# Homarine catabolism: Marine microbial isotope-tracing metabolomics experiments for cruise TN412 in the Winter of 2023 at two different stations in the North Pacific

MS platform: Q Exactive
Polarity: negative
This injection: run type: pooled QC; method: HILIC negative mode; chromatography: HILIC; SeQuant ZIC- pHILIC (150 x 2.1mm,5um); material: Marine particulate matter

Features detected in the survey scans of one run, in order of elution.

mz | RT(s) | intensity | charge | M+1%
138.019 | 1345 | 5.1e4 | - | -
149.962 | 1345 | 4.7e4 | - | -
148.112 | 1345 | 3.6e4 | - | -
61.115 | 1346 | 1.6e5 | - | -
200.094 | 1346 | 5.1e4 | - | -
220.944 | 1346 | 4.4e4 | - | -
157.011 | 1346 | 4.2e4 | - | -
80.916 | 1347 | 5.6e4 | - | -
188.094 | 1347 | 3.9e4 | - | -
107.024 | 1348 | 3.5e5 | - | -
61.017 | 1348 | 3.3e5 | - | -
75.008 | 1348 | 1.8e5 | - | -
117.020 | 1348 | 8.5e4 | - | -
97.003 | 1348 | 5.2e4 | - | -
219.088 | 1348 | 4.0e4 | - | -
249.970 | 1349 | 4.7e4 | - | -
102.055 | 1351 | 3.7e4 | - | -
95.024 | 1352 | 4.0e5 | - | -
121.059 | 1353 | 4.2e4 | - | -
166.952 | 1355 | 5.2e4 | - | -
225.089 | 1355 | 4.2e4 | - | -
191.093 | 1356 | 6.6e4 | - | -
243.100 | 1356 | 4.4e4 | - | -
148.062 | 1356 | 3.9e4 | - | -
123.038 | 1356 | 3.9e4 | - | -
263.912 | 1357 | 5.4e4 | - | -
117.045 | 1357 | 5.1e4 | - | -
196.062 | 1358 | 4.4e4 | - | -
146.054 | 1359 | 5.1e4 | - | -
210.078 | 1359 | 4.8e4 | - | -
157.011 | 1360 | 4.8e4 | - | -
61.037 | 1360 | 4.4e4 | - | -
128.034 | 1360 | 4.4e4 | - | -
274.909 | 1360 | 4.3e4 | - | -
95.979 | 1360 | 4.1e4 | - | -
137.054 | 1361 | 4.3e4 | - | -
119.024 | 1362 | 2.1e5 | - | -
192.077 | 1362 | 3.9e4 | - | -
89.013 | 1363 | 1.5e5 | - | -
164.065 | 1363 | 4.2e4 | - | -
122.024 | 1363 | 3.9e4 | - | -
76.990 | 1364 | 3.4e5 | - | -
136.014 | 1364 | 3.8e4 | - | -
188.093 | 1364 | 3.6e4 | - | -
174.078 | 1365 | 5.2e4 | - | -
222.930 | 1366 | 5.4e4 | - | -
127.014 | 1366 | 4.3e4 | - | -
188.954 | 1367 | 5.4e4 | - | -
214.933 | 1367 | 5.2e4 | - | -
211.912 | 1367 | 4.7e4 | - | -
226.073 | 1367 | 4.1e4 | - | -
61.017 | 1368 | 3.8e5 | - | -
107.037 | 1368 | 4.3e4 | - | -
171.138 | 1368 | 4.3e4 | - | -
112.998 | 1369 | 3.7e4 | - | -
242.105 | 1369 | 3.7e4 | - | -
185.083 | 1370 | 5.1e4 | - | -
130.040 | 1371 | 3.5e5 | - | -
186.078 | 1371 | 1.4e5 | - | -
212.236 | 1371 | 3.9e4 | - | -
185.046 | 1371 | 3.8e4 | - | -
117.019 | 1372 | 5.6e4 | - | -
61.027 | 1372 | 6.1e4 | - | -
214.081 | 1373 | 1.1e5 | - | -
217.073 | 1373 | 3.8e4 | - | -
91.021 | 1374 | 1.7e5 | - | -
102.055 | 1374 | 3.9e4 | - | -
76.990 | 1375 | 3.8e5 | - | -
145.040 | 1380 | 4.1e4 | - | -
243.100 | 1382 | 3.8e4 | - | -
138.030 | 1383 | 1.4e5 | - | -
174.940 | 1383 | 5.6e4 | - | -
112.014 | 1383 | 3.6e4 | - | -
129.055 | 1385 | 3.8e4 | - | -
207.953 | 1386 | 5.2e4 | - | -
263.912 | 1386 | 5.0e4 | - | -
164.065 | 1386 | 4.1e4 | - | -
119.024 | 1387 | 2.5e5 | - | -
192.972 | 1387 | 1.0e5 | - | -
111.019 | 1388 | 3.9e5 | - | -
82.040 | 1388 | 3.4e5 | - | -
153.041 | 1388 | 4.5e4 | - | -
125.071 | 1388 | 4.1e4 | - | -
102.988 | 1388 | 3.9e4 | - | -
134.981 | 1389 | 2.1e5 | - | -
138.030 | 1389 | 1.7e5 | - | -
137.046 | 1389 | 1.0e5 | - | -
216.089 | 1389 | 8.8e4 | - | -
255.233 | 1389 | 4.9e4 | - | -
271.901 | 1389 | 3.9e4 | - | -
167.045 | 1389 | 3.9e4 | - | -
121.003 | 1389 | 3.9e4 | - | -
148.961 | 1390 | 3.5e5 | - | -
165.066 | 1390 | 4.7e4 | - | -
137.071 | 1390 | 4.0e4 | - | -
208.950 | 1391 | 7.1e4 | - | -
261.913 | 1391 | 4.1e4 | - | -
190.974 | 1393 | 2.4e5 | - | -
180.958 | 1394 | 4.8e4 | - | -
166.952 | 1395 | 4.9e4 | - | -
